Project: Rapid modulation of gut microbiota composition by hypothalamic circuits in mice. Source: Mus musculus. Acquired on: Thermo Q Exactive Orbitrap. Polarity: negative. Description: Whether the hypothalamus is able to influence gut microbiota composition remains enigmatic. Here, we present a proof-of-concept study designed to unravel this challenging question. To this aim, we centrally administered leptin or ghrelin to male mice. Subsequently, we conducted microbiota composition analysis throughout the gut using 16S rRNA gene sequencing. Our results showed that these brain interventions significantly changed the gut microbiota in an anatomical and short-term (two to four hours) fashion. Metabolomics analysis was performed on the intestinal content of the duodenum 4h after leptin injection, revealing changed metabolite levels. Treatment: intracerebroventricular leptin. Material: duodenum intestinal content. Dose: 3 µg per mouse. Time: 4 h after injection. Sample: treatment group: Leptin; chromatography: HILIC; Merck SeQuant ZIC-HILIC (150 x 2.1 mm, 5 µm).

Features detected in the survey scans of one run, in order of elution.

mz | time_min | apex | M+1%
484.2737 | 3.37 | 3.2e5 | 30
225.0444 | 3.37 | 2.7e5 | -
91.9907 | 3.37 | 2.6e5 | -
529.2840 | 3.37 | 2.5e5 | -
129.0206 | 3.37 | 2.5e5 | -
553.3371 | 3.37 | 2.3e5 | -
199.0383 | 3.37 | 2.3e5 | -
599.3441 | 3.37 | 2.2e5 | -
690.3194 | 3.37 | 2.1e5 | -
155.8752 | 3.37 | 1.5e5 | -
375.1661 | 3.37 | 1.4e5 | -
221.0307 | 3.37 | 1.4e5 | -
122.9770 | 3.37 | 1.4e5 | -
72.9932 | 3.37 | 1.3e5 | -
181.0186 | 3.37 | 1.3e5 | -
139.0048 | 3.37 | 1.2e5 | -
124.0164 | 3.37 | 1.2e5 | -
126.0209 | 3.37 | 1.1e5 | -
114.0209 | 3.37 | 1.0e5 | -
156.0062 | 3.37 | 1.0e5 | -
187.0427 | 3.37 | 9.9e4 | -
481.3165 | 3.37 | 9.7e4 | -
178.0268 | 3.37 | 9.3e4 | -
137.0003 | 3.37 | 8.9e4 | -
154.9997 | 3.37 | 8.6e4 | -
203.0567 | 3.37 | 8.4e4 | -
143.0361 | 3.37 | 8.3e4 | -
140.0365 | 3.37 | 8.1e4 | -
127.0161 | 3.37 | 8.1e4 | -
238.0214 | 3.37 | 7.8e4 | -
147.0675 | 3.37 | 5.6e4 | -
741.4709 | 3.37 | 4.8e4 | -
151.0161 | 3.37 | 4.3e4 | -
212.9999 | 3.37 | 3.9e4 | -
241.0123 | 3.42 | 2.7e5 | -
318.1131 | 3.42 | 1.9e5 | -
113.0005 | 3.42 | 1.1e5 | -
243.0092 | 3.42 | 1.1e5 | -
183.0339 | 3.42 | 1.0e5 | -
112.9911 | 3.42 | 8.3e4 | -
444.2091 | 3.42 | 6.0e4 | -
244.9855 | 3.42 | 5.6e4 | -
687.3554 | 3.48 | 5.5e5 | -
144.0677 | 3.48 | 3.2e5 | -
170.0469 | 3.48 | 1.3e5 | -
467.1919 | 3.48 | 1.2e5 | -
167.0028 | 3.48 | 1.1e5 | -
189.0541 | 3.48 | 7.4e4 | -
154.0270 | 3.48 | 3.8e4 | -
139.0160 | 3.48 | 3.5e4 | -
251.0520 | 3.54 | 5.7e5 | -
239.0774 | 3.54 | 4.1e5 | -
131.0361 | 3.54 | 3.3e5 | -
136.8643 | 3.54 | 3.1e5 | -
697.4831 | 3.54 | 2.2e5 | 31
263.0380 | 3.54 | 1.8e5 | -
71.0139 | 3.54 | 1.7e5 | -
91.0273 | 3.54 | 1.5e5 | -
116.0366 | 3.54 | 1.2e5 | -
188.0481 | 3.54 | 1.1e5 | -
113.0257 | 3.54 | 1.1e5 | -
276.9887 | 3.54 | 9.4e4 | -
247.0630 | 3.54 | 8.1e4 | -
61.9858 | 3.54 | 7.7e4 | -
581.2971 | 3.54 | 5.4e4 | -
279.2329 | 3.54 | 4.6e4 | -
451.2708 | 3.54 | 3.6e4 | -
182.9814 | 3.59 | 4.0e5 | -
699.4987 | 3.59 | 3.6e5 | 46
169.0515 | 3.59 | 3.2e5 | -
268.0306 | 3.59 | 1.6e5 | -
267.0829 | 3.59 | 1.1e5 | -
507.2055 | 3.59 | 6.7e4 | -
112.9827 | 3.59 | 6.5e4 | -
73.9707 | 3.59 | 6.1e4 | -
717.4727 | 3.59 | 5.0e4 | -
786.4952 | 3.59 | 4.6e4 | -
121.0307 | 3.59 | 4.4e4 | -
165.9072 | 3.59 | 3.8e4 | -
149.9894 | 3.59 | 3.5e4 | -
454.2893 | 3.59 | 3.3e4 | -
134.8662 | 3.65 | 6.6e5 | -
147.0307 | 3.65 | 2.9e5 | -
226.0574 | 3.65 | 2.3e5 | -
124.9852 | 3.65 | 1.8e5 | -
236.0051 | 3.65 | 1.2e5 | -
187.8615 | 3.65 | 9.1e4 | -
204.0885 | 3.65 | 7.7e4 | -
734.4615 | 3.65 | 6.6e4 | -
205.0720 | 3.65 | 6.3e4 | -
164.0477 | 3.65 | 6.1e4 | -
138.8613 | 3.65 | 6.1e4 | -
762.4942 | 3.65 | 6.0e4 | -
758.4636 | 3.65 | 5.0e4 | -
185.0463 | 3.65 | 3.3e4 | -
232.0461 | 3.65 | 3.1e4 | -
182.9682 | 3.65 | 2.7e4 | -
131.0474 | 3.70 | 5.7e5 | -
671.4656 | 3.70 | 5.0e5 | 36
265.0674 | 3.70 | 3.9e5 | -
194.0426 | 3.70 | 2.7e5 | -
330.0240 | 3.70 | 2.1e5 | -
163.0622 | 3.70 | 1.9e5 | -
88.0411 | 3.70 | 1.1e5 | -
248.0777 | 3.70 | 1.1e5 | -
202.0728 | 3.70 | 6.2e4 | -
189.8587 | 3.70 | 5.6e4 | -
365.1318 | 3.70 | 5.0e4 | -
163.0160 | 3.70 | 4.5e4 | -
159.8879 | 3.70 | 3.5e4 | -
150.0362 | 3.76 | 4.4e5 | -
181.9959 | 3.76 | 2.0e5 | -
367.0931 | 3.76 | 1.3e5 | -
296.0808 | 3.76 | 1.2e5 | -
192.0346 | 3.76 | 1.0e5 | -
217.0833 | 3.76 | 9.0e4 | -
546.2553 | 3.76 | 5.2e4 | -
194.0499 | 3.81 | 2.4e5 | -
304.0970 | 3.81 | 1.9e5 | -
340.0742 | 3.81 | 5.7e4 | -
68.0142 | 3.81 | 1.9e4 | -
80.9655 | 3.86 | 2.2e5 | -
258.9913 | 3.86 | 1.1e5 | -
673.4783 | 3.86 | 5.8e4 | -
146.0372 | 3.86 | 5.3e4 | -
91.0207 | 3.86 | 3.3e4 | -
158.0832 | 3.86 | 3.0e4 | -
194.9976 | 3.92 | 5.9e5 | -
201.0234 | 3.92 | 3.5e5 | -
498.3387 | 3.92 | 1.3e5 | -
499.3305 | 3.92 | 8.0e4 | -
92.0106 | 3.92 | 4.8e4 | -
225.0618 | 3.92 | 4.3e4 | -
497.9903 | 3.92 | 3.3e4 | -
184.9852 | 3.92 | 3.0e4 | -
123.0213 | 3.92 | 2.4e4 | -
127.0526 | 3.92 | 1.9e4 | -
91.0015 | 4.03 | 5.5e5 | -
543.2773 | 4.03 | 6.5e4 | -
151.0080 | 4.03 | 5.6e4 | -
647.3448 | 4.03 | 3.1e4 | -
145.0156 | 4.03 | 2.9e4 | -
183.0137 | 4.03 | 2.4e4 | -
91.0015 | 4.08 | 5.8e5 | -
484.2735 | 4.08 | 3.8e5 | 32
394.1545 | 4.08 | 5.1e4 | -
797.5347 | 4.08 | 5.0e4 | -
120.0214 | 4.08 | 1.7e4 | -
128.0704 | 4.14 | 1.1e5 | -
176.0572 | 4.14 | 1.0e5 | -
237.0441 | 4.14 | 5.8e4 | -
188.0106 | 4.14 | 2.7e4 | -
163.0081 | 4.19 | 4.3e5 | 15
204.0884 | 4.19 | 9.1e4 | -
240.0008 | 4.19 | 3.1e4 | -
212.0028 | 4.25 | 3.9e5 | -
209.0671 | 4.25 | 1.1e5 | -
527.2677 | 4.25 | 5.3e4 | -
183.0097 | 4.25 | 2.5e4 | -
556.3322 | 4.30 | 2.7e5 | 37
373.1731 | 4.30 | 2.6e5 | -
191.0569 | 4.30 | 1.9e5 | -
769.5040 | 4.30 | 1.6e5 | 41
494.3117 | 4.30 | 1.3e5 | -
436.1686 | 4.30 | 8.6e4 | -
545.2777 | 4.30 | 7.8e4 | -
166.0518 | 4.30 | 7.4e4 | -
409.1490 | 4.30 | 7.2e4 | -
310.1770 | 4.30 | 6.9e4 | -
561.2745 | 4.30 | 6.7e4 | -
294.1379 | 4.30 | 6.4e4 | -
511.2550 | 4.30 | 6.1e4 | -
226.0577 | 4.30 | 6.0e4 | -
227.0234 | 4.30 | 5.9e4 | -
311.1170 | 4.30 | 5.7e4 | -
209.0493 | 4.30 | 5.3e4 | -
145.9247 | 4.30 | 3.5e4 | -
91.0218 | 4.30 | 2.8e4 | -
132.9881 | 4.30 | 2.3e4 | -
356.1213 | 4.36 | 3.8e5 | -
266.0891 | 4.36 | 3.8e5 | -
259.0932 | 4.36 | 3.3e5 | -
206.0464 | 4.36 | 2.8e5 | -
280.0783 | 4.36 | 2.5e5 | -
103.0047 | 4.36 | 2.5e5 | -
528.2622 | 4.36 | 1.7e5 | 28
253.0598 | 4.36 | 1.4e5 | -
771.5213 | 4.36 | 1.4e5 | 60
181.0187 | 4.36 | 1.3e5 | -
267.0831 | 4.36 | 1.3e5 | -
173.0574 | 4.36 | 1.2e5 | -
208.0289 | 4.36 | 1.1e5 | -
250.0931 | 4.36 | 8.8e4 | -
133.0519 | 4.36 | 6.2e4 | -
233.0125 | 4.36 | 6.2e4 | -
359.0807 | 4.36 | 5.6e4 | -
318.1461 | 4.36 | 5.2e4 | -
197.0494 | 4.36 | 4.0e4 | -
531.2629 | 4.36 | 3.7e4 | -
187.0986 | 4.36 | 3.7e4 | -
